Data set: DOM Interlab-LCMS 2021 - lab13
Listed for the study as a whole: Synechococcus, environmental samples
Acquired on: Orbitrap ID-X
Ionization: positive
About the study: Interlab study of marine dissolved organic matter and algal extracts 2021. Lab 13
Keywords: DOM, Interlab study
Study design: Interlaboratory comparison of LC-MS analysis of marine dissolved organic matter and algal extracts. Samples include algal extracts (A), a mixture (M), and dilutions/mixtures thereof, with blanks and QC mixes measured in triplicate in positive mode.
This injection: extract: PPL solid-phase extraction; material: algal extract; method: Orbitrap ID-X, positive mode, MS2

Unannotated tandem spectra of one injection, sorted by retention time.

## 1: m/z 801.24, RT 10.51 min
{"m_z": [121.22,135.25,163.27,173.54,173.55,181.30,185.30,191.30,227.35,245.38,246.39,301.46,302.47,313.58,314.59,539.82,539.93,540.83,540.94,550.99,639.13,668.69,756.49,801.34],
 "ab": [0.08,0.04,0.09,0.11,0.06,0.05,0.03,0.03,0.09,0.36,0.06,0.57,0.10,1.00,0.29,0.06,0.75,0.05,0.46,0.03,0.03,0.03,0.03,0.04]}

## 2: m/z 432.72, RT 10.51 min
{"m_z": [67.12,81.15,83.17,109.21,111.19,125.22,135.25,136.20,136.25,137.18,137.25,164.31,173.54,415.68,432.67,432.73,432.78],
 "ab": [0.04,0.03,0.04,0.04,0.03,0.03,0.03,0.60,0.48,0.88,0.04,0.05,0.10,0.43,0.04,0.33,1.00]}

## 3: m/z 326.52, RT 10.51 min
{"m_z": [59.11,81.15,93.16,95.18,99.08,109.21,146.85,173.54,178.34,206.36,207.36,234.38,266.44,267.44,276.48,285.58,294.46,326.52,326.67,326.70],
 "ab": [0.05,0.05,0.04,0.06,0.04,0.04,0.03,0.06,0.08,1.00,0.04,0.23,0.63,0.04,0.04,0.04,0.06,0.05,0.03,0.04]}

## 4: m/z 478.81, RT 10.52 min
{"m_z": [81.15,85.11,95.18,97.20,102.16,113.14,141.16,158.20,173.54,218.28,240.51,254.54,266.55,284.58,285.58,302.61,303.61,308.60,326.63,327.63,344.66,367.67,368.68,424.73,442.76,460.78,461.79,478.81],
 "ab": [0.04,0.02,0.04,0.02,0.04,0.02,0.04,0.03,0.03,0.02,0.02,0.04,0.06,0.44,0.08,0.32,0.07,0.02,0.11,0.03,0.07,0.09,0.02,0.02,0.07,0.15,0.04,1.00]}

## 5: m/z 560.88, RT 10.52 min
{"m_z": [81.15,95.18,135.25,161.29,217.41,218.41,235.44,236.44,271.45,309.55,327.58,328.58,345.56,363.59,364.59,381.62],
 "ab": [0.06,0.09,0.06,0.06,0.37,0.09,0.55,0.12,0.06,0.15,0.25,0.08,0.19,1.00,0.30,0.08]}

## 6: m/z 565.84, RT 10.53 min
{"m_z": [155.22,259.37,345.50,377.55,529.82,530.83,565.84],
 "ab": [0.14,0.04,0.03,0.03,1.00,0.37,0.40]}

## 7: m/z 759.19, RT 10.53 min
{"m_z": [97.20,125.22,146.85,171.27,173.54,189.30,203.33,227.35,239.47,259.41,260.42,313.56,313.58,314.59,483.85,485.65,497.84,497.88,498.84,498.88,539.82,540.83],
 "ab": [0.05,0.10,0.03,0.06,0.04,0.07,0.14,0.11,0.04,0.66,0.09,0.04,1.00,0.27,0.04,0.05,0.04,0.59,0.04,0.28,0.09,0.04]}

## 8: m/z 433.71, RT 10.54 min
{"m_z": [85.19,89.15,109.21,121.22,137.18,145.27,153.19,154.20,155.26,173.54,173.55,251.45,319.45,403.64],
 "ab": [0.03,0.17,0.03,0.04,0.04,0.08,1.00,0.03,0.04,0.04,0.14,0.08,0.07,0.10]}

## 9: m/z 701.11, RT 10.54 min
{"m_z": [81.15,95.18,100.17,109.21,114.02,121.22,131.40,135.25,137.18,173.53,173.55,217.41,235.44,236.44,263.91,309.55,327.58,328.58,387.63,405.65,415.68,433.71,513.81,542.80,701.13],
 "ab": [0.11,0.26,0.08,0.12,0.07,0.10,0.09,0.16,0.78,0.21,0.45,0.77,1.00,0.13,0.09,0.21,0.66,0.14,0.38,0.14,0.14,0.13,0.10,0.09,0.53]}

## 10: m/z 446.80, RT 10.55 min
{"m_z": [74.81,81.15,109.21,121.22,123.20,125.22,150.21,150.28,151.22,153.19,164.26,167.27,173.54,178.34,187.28,195.29,210.12,225.34,244.12,446.70,446.77,446.81],
 "ab": [0.02,0.03,0.04,0.03,0.03,0.04,0.02,0.31,0.04,0.04,0.05,0.02,0.15,0.07,0.06,0.03,0.03,0.02,0.03,0.04,0.16,1.00]}

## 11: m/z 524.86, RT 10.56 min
{"m_z": [85.19,97.20,113.21,217.41,235.44,271.50,272.50,327.58,328.58,345.61],
 "ab": [0.04,0.04,0.05,0.05,0.04,0.18,0.04,1.00,0.27,0.04]}

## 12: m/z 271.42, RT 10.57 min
{"m_z": [58.12,67.12,69.14,79.99,81.15,93.16,97.12,103.12,107.16,109.14,121.15,123.17,127.89,133.23,158.21,159.20,161.26,171.25,173.54,179.28,189.28,207.31,225.34,230.48,271.45],
 "ab": [0.17,0.12,0.11,0.05,0.09,0.09,0.14,0.05,0.24,0.65,0.06,0.05,0.06,0.29,0.11,0.06,0.41,0.29,0.20,0.17,0.57,0.51,1.00,0.76,0.14]}
